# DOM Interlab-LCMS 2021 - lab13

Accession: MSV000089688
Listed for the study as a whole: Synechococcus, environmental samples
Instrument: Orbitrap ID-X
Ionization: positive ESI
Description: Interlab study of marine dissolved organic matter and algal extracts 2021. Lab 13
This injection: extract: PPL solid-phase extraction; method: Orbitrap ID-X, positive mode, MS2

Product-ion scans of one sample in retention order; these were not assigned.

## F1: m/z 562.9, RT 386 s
562.9   227
562.8   183
545.8   67
527.7   100
509.7   56
509.7   85
495.6   78
477.6   92
449.6   62
173.5   271
161.2   144
147.2   94
133.2   96
118.2   90
117.2   999
103.1   612
89.1   142
87.1   204

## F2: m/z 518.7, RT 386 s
518.8   999
518.8   965
518.7   636
484.6   438
483.7   957
483.6   677
469.6   425
465.6   903
465.6   534
451.6   786
451.6   576
437.6   597
433.6   466
423.5   620
405.6   576
405.5   456
387.5   434
363.5   436

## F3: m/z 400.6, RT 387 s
400.6   395
400.6   120
383.5   76
383.5   134
365.5   157
365.5   148
351.5   104
347.5   89
337.5   108
323.4   80
319.4   74
305.4   82
277.4   70
259.4   73
161.2   93
117.2   999

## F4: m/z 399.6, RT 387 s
383.5   134
383.5   241
382.5   138
365.5   275
365.5   359
351.5   171
347.5   162
337.5   177
333.4   142
323.4   131
319.5   118
305.4   149
303.4   118
231.3   127
173.5   131
117.2   999

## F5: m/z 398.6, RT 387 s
383.5   144
383.5   290
365.5   306
365.5   314
351.5   170
347.5   205
337.5   210
333.4   148
323.4   119
319.5   110
319.4   149
305.4   126
305.4   140
259.4   111
161.2   108
117.2   999

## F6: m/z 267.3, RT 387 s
267.5   114
267.4   68
267.4   36
267.3   117
249.4   36
235.3   40
222.2   505
207.3   63
207.3   34
193.3   47
189.3   45
189.2   32
165.2   422
161.3   56
147.2   41
143.2   110
133.2   32
58.1   999

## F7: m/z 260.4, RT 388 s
260.5   658
260.4   464
260.4   269
260.4   118
211.3   135
200.2   38
193.3   96
186.3   999
183.3   178
179.3   151
165.3   195
161.3   89
154.3   346
151.3   96
133.2   217
115.2   73
109.2   91

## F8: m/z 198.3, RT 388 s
198.3   362
166.3   91
138.2   230
124.2   999
110.2   29
96.2   41
93.2   27

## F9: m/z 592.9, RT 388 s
592.9   172
592.9   110
592.8   89
576.8   78
575.9   159
575.8   73
575.7   88
177.3   101
173.5   81
173.5   294
165.3   65
163.2   69
161.2   119
133.2   413
117.2   999
89.1   544
87.1   69
86.2   70

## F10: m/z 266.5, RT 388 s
266.5   999
266.4   79
266.4   60
249.4   86
248.4   56
222.2   299
207.3   65
193.3   39
189.2   20
165.2   446
161.3   48
149.3   60
147.3   92
143.2   61
121.2   49
93.2   45
84.2   265
58.1   579

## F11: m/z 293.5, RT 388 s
293.5   65
293.5   77
293.4   134
276.4   67
262.4   90
248.4   101
234.3   65
208.3   85
197.2   76
196.2   170
188.3   101
180.3   741
173.5   141
173.3   60
120.2   407
119.1   60
86.2   999
69.1   70

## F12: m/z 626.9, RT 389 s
626.9   165
591.8   137
574.8   70
574.8   65
573.8   66
573.7   85
555.8   69
216.3   103
201.3   62
185.3   99
184.3   999
173.5   182
173.5   206
142.2   262
125.2   141
124.2   173
111.2   65
86.2   75

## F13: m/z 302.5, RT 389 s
302.5   999
302.5   40
302.4   60
287.3   20
285.4   43
267.4   44
253.4   312
235.3   420
229.4   146
225.3   65
217.3   31
214.4   66
207.3   130
193.3   141
189.3   107
175.2   84
161.3   38
111.2   65

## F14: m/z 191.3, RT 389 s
191.3   484
191.3   219
173.3   261
149.3   133
147.3   663
145.2   124
135.2   539
133.2   999
131.2   180
121.2   60
119.2   258
107.2   77
106.1   57
105.2   287
93.2   82
91.1   99
85.1   131

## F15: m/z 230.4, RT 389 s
230.4   999
230.4   32
230.4   18
230.3   24
213.3   18
212.3   16
202.4   28
199.1   313
195.3   21
189.2   29
173.5   13
171.1   45
155.2   13
135.2   11
107.2   12
92.1   7

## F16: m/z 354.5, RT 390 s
339.6   403
339.5   879
339.4   290
321.5   999
307.4   485
303.4   348
293.4   447
289.4   327
279.4   365
275.4   391
261.4   659
247.3   289
243.4   629
219.3   297
89.1   444
70.1   480

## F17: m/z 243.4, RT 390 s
243.4   173
211.3   358
193.3   430
183.3   791
169.2   210
165.3   999
151.2   399
151.2   61
147.2   295
137.2   159
123.2   308
119.2   338
109.2   213
105.2   246
99.1   150
95.2   199
85.1   70
81.2   157

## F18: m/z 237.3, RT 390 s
237.4   239
237.3   291
219.3   145
205.3   621
191.3   132
177.3   999
177.2   85
167.2   80
163.2   403
159.2   208
149.2   215
149.2   117
135.2   187
133.2   175
131.2   164
121.2   163
117.2   198
105.2   130

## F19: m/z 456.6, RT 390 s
456.7   104
456.6   273
439.6   631
422.6   244
421.6   377
421.6   999
407.5   435
407.5   106
403.6   224
403.5   470
393.5   390
389.5   383
379.5   202
375.5   347
361.5   406
343.5   345
315.4   252
301.4   214

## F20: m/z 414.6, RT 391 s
414.7   149
414.6   252
414.6   400
397.5   692
379.6   338
379.5   999
365.5   434
361.5   282
361.5   422
351.5   423
347.5   380
347.4   139
337.5   278
333.5   431
319.4   403
301.4   317
291.4   267
273.4   231

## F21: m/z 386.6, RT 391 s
386.7   190
386.6   767
369.5   623
369.5   415
354.5   723
351.5   999
351.5   417
337.5   400
333.5   442
323.5   476
319.4   372
319.4   160
305.4   489
291.4   466
273.4   458
245.4   455
203.3   416
88.1   569

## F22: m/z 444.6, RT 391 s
444.7   109
444.7   259
427.6   519
410.6   203
409.6   298
409.6   999
409.5   177
395.5   343
391.6   221
391.5   490
381.5   267
377.5   440
363.5   351
359.5   191
349.5   380
331.4   319
313.4   187
303.4   218

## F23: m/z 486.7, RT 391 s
486.7   244
486.7   272
469.6   545
452.6   376
451.6   522
451.6   999
451.6   350
437.6   426
433.6   467
433.6   648
419.5   646
409.6   333
405.6   505
401.5   349
391.5   508
373.5   516
359.5   295
173.5   416

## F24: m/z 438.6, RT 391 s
423.6   891
423.5   323
408.6   212
405.6   999
405.5   357
391.5   403
387.5   500
377.5   363
377.5   249
373.5   341
363.5   227
359.5   412
359.5   211
345.5   443
327.4   319
317.5   233

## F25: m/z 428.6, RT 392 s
428.7   150
428.6   265
411.6   619
411.5   467
393.5   999
393.5   514
379.5   394
375.5   495
365.5   340
365.5   250
361.5   457
347.5   421
343.5   267
333.5   425
333.4   255
315.4   337
287.4   301

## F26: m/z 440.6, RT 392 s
425.6   360
425.6   688
407.6   687
407.5   999
393.5   507
389.5   428
389.5   387
379.5   459
375.5   287
375.5   394
365.5   281
361.5   279
361.5   373
347.5   451
329.5   286
329.4   270

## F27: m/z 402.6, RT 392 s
402.7   506
402.6   673
385.5   495
367.5   999
353.5   382
349.5   263
349.5   450
339.5   473
335.4   598
335.4   140
325.5   320
321.5   478
307.4   542
289.4   457
275.4   304
261.4   314
247.3   281
219.3   265

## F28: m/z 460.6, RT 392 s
460.7   540
460.7   495
443.6   444
425.6   617
425.6   999
411.5   373
407.6   477
407.5   468
397.5   376
393.5   260
393.5   478
379.5   489
375.5   268
375.5   306
365.5   543
347.5   404
333.4   239
319.4   240

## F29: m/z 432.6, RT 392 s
432.7   481
432.7   819
397.5   999
383.5   362
379.5   644
369.5   346
365.5   720
351.5   438
347.5   407
337.5   537
319.4   528
305.4   344
291.4   311
277.4   339
269.4   460
259.4   478
241.4   654
116.2   340

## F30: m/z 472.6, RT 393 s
457.7   187
457.6   548
440.6   413
439.6   367
439.6   999
439.6   440
425.6   476
421.6   368
421.6   717
407.5   812
407.5   220
397.5   312
393.5   457
389.5   469
379.5   443
375.5   330
361.5   546
347.5   445

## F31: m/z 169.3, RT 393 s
169.3   151
141.2   999
137.2   68
123.2   325
109.2   212
105.2   42
99.2   48
95.2   467
95.1   118
93.2   44
91.1   48
83.1   72
81.2   312
79.1   78
67.1   120
57.1   67
55.1   130

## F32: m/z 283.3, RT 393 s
283.4   48
283.3   198
265.4   52
251.3   59
237.3   52
233.3   69
224.2   999
223.3   64
205.3   94
191.3   67
177.3   79
163.2   65
145.2   48
143.2   171
135.2   61
121.2   47
95.1   44
60.1   156

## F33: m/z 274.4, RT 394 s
274.5   340
274.5   222
257.4   516
239.4   893
221.3   538
211.3   460
203.3   177
193.3   873
175.3   290
169.3   241
151.3   220
113.2   999
111.2   425
111.2   281
101.2   411
99.1   160

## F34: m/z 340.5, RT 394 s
340.5   999
308.5   104
294.5   564
280.4   93
262.4   157
234.4   142
207.3   139
203.3   239
202.3   158
175.3   286
166.3   107
161.3   114
133.2   112
119.2   102
95.2   243
80.1   142
74.1   92

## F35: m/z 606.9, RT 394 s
606.9   370
606.9   55
589.9   55
557.7   30
293.5   30
249.4   31
173.5   142
173.5   64
161.2   122
147.2   54
133.2   60
131.2   37
118.2   67
117.2   999
103.2   46
103.1   490
89.1   123
87.1   170

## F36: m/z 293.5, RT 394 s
293.5   99
293.5   156
293.4   269
276.4   117
275.4   75
262.4   74
262.3   67
248.4   87
234.3   120
233.3   82
187.3   66
180.3   897
146.3   147
138.2   120
123.2   95
120.2   999
86.2   917

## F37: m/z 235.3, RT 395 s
235.4   13
235.3   11
235.3   999
235.3   4
235.3   8
207.3   211
206.3   169
203.2   5
175.2   11

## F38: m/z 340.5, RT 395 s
340.6   123
340.5   999
294.5   613
280.4   110
262.4   141
234.4   141
207.3   157
203.3   260
202.3   163
175.3   278
166.3   101
161.3   121
133.2   106
119.2   92
95.2   209
80.1   120
74.1   85

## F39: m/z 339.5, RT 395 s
339.6   178
322.4   186
308.4   241
294.5   999
280.4   167
262.4   251
234.4   201
230.3   167
207.3   264
203.3   518
202.3   258
175.3   486
166.3   161
161.3   221
119.2   193
95.2   405
74.1   149

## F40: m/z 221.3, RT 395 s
221.3   237
221.3   999
221.3   269
203.3   355
179.3   260
175.3   340
173.5   350
173.5   221
161.3   473
161.2   287
147.2   359
147.2   65
133.2   364
133.2   193
120.2   316
119.2   415
105.2   291
55.1   79

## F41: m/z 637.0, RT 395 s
637.0   188
636.9   108
636.9   75
620.0   100
619.8   59
618.9   61
602.8   78
293.5   64
177.3   71
173.5   255
173.5   194
161.3   60
161.2   152
133.2   282
123.7   58
117.2   999
89.1   345
87.1   59

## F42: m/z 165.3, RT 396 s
165.3   999
147.2   361
137.2   236
123.2   204
119.2   425
109.2   219
107.2   100
105.2   402
95.1   552
93.2   101
91.1   384
83.1   187
81.2   104
81.1   256
79.1   178
67.1   306
57.1   166
55.1   664

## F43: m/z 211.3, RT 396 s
211.3   214
193.3   569
183.3   108
169.3   117
165.3   999
151.2   345
147.2   382
137.2   121
123.2   150
123.2   24
119.2   166
111.2   252
109.2   101
105.2   128
95.1   177
91.1   103
83.1   170
55.1   179

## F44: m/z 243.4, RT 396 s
211.3   597
193.3   638
183.3   287
175.2   148
169.3   304
165.3   999
151.2   359
147.2   422
137.2   102
123.2   158
119.2   148
115.2   37
111.2   141
105.2   91
95.1   93
83.1   72
71.1   73
55.1   65

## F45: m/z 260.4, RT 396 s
260.5   70
260.4   47
229.3   48
211.3   999
193.3   478
183.3   209
175.2   91
169.3   110
165.3   602
151.2   126
147.2   199
137.2   44
123.2   30
119.2   52
115.2   24
111.2   76
95.1   33

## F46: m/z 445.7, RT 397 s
445.7   223
429.6   357
411.6   865
411.5   724
393.5   534
383.5   358
379.5   439
365.5   319
365.5   311
351.5   323
351.5   414
333.5   304
319.4   126
173.5   312
133.2   304
118.2   370
117.2   999
89.1   307

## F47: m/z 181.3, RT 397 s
181.3   401
181.3   773
163.2   875
153.2   857
139.2   608
135.2   999
123.2   277
121.2   349
121.2   498
117.2   261
117.1   272
111.2   261
107.2   296
93.2   846
91.1   356
79.1   462
67.1   360
55.1   343

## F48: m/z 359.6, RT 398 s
359.6   999
359.6   123
343.5   121
325.5   265
311.4   110
293.4   119
265.4   145
205.3   484
196.3   110
164.3   136
161.3   200
149.2   179
135.2   159
133.2   152
122.2   117
107.2   117

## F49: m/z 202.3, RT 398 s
202.3   64
185.3   412
173.5   38
170.3   45
167.3   999
152.2   38
149.2   674
139.2   34
131.2   56
121.2   173
107.2   336
105.2   97
95.1   88
93.2   190
79.1   77
57.1   401
55.1   24

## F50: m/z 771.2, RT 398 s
771.2   144
737.0   134
527.0   98
524.3   106
292.6   104
267.8   105
229.4   101
191.3   486
189.9   96
189.3   118
173.5   174
156.2   115
147.2   999
146.9   99
146.8   143
146.8   102
145.2   127
95.1   236

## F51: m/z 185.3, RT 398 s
167.3   486
149.2   674
139.2   88
131.2   80
125.2   62
121.2   277
111.2   138
109.2   71
107.2   577
105.2   225
95.1   161
93.2   359
91.1   60
85.0   100
81.2   72
79.1   253
57.1   999
55.1   54

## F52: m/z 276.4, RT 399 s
276.5   66
276.4   38
241.3   164
227.3   226
208.3   32
171.3   28
167.2   999
153.2   82
139.2   32
116.2   24
107.2   180
69.1   38

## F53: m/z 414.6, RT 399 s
414.7   198
414.6   236
414.6   278
397.5   685
379.6   393
379.5   999
365.5   456
361.5   267
361.5   428
351.5   423
347.5   451
337.5   310
333.5   395
319.4   502
301.4   332
291.4   206
273.4   286

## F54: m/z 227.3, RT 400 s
209.3   22
191.3   21
167.3   28
167.2   999
153.2   354
149.2   29
139.2   42
123.2   26
121.2   25
107.2   25
107.2   868
93.2   21

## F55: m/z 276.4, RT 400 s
276.5   146
276.4   47
241.3   176
227.3   219
208.3   40
172.3   33
171.3   75
167.2   999
153.2   40
153.2   83
139.2   28
125.2   30
116.2   45
111.2   35
107.2   169
69.1   67

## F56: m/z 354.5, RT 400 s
354.6   268
354.6   999
354.5   915
354.5   199
337.5   165
337.5   223
336.6   328
322.4   174
319.4   188
308.5   781
305.4   154
304.5   356
291.4   138
277.4   172
275.3   85
247.3   69
95.2   228
88.1   187

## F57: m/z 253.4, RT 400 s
253.4   120
253.4   525
235.4   82
221.3   85
221.3   124
211.3   999
207.3   124
193.3   321
179.2   78
177.3   84
175.2   125
147.2   111
137.2   86
133.2   91
119.2   108
105.2   104
95.1   110
69.1   31

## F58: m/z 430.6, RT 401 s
430.7   437
430.7   471
413.6   253
413.6   585
395.6   600
395.5   999
381.5   514
377.5   369
377.5   398
367.5   489
363.5   288
363.5   436
353.5   290
349.5   389
335.4   502
317.5   293
317.4   298
289.4   276

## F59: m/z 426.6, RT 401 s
426.6   741
409.6   278
409.6   999
394.5   278
391.6   459
391.5   978
377.5   424
373.5   265
373.5   290
363.5   416
359.5   375
345.5   359
343.3   511
331.4   526
303.4   267
217.3   443
199.2   815
127.2   410

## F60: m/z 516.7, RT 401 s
516.8   413
499.7   548
482.7   463
481.7   458
481.6   999
481.6   465
463.7   514
463.6   739
453.6   328
449.6   751
435.6   368
435.6   408
431.6   461
421.6   532
421.5   353
417.6   322
403.5   546
263.4   304
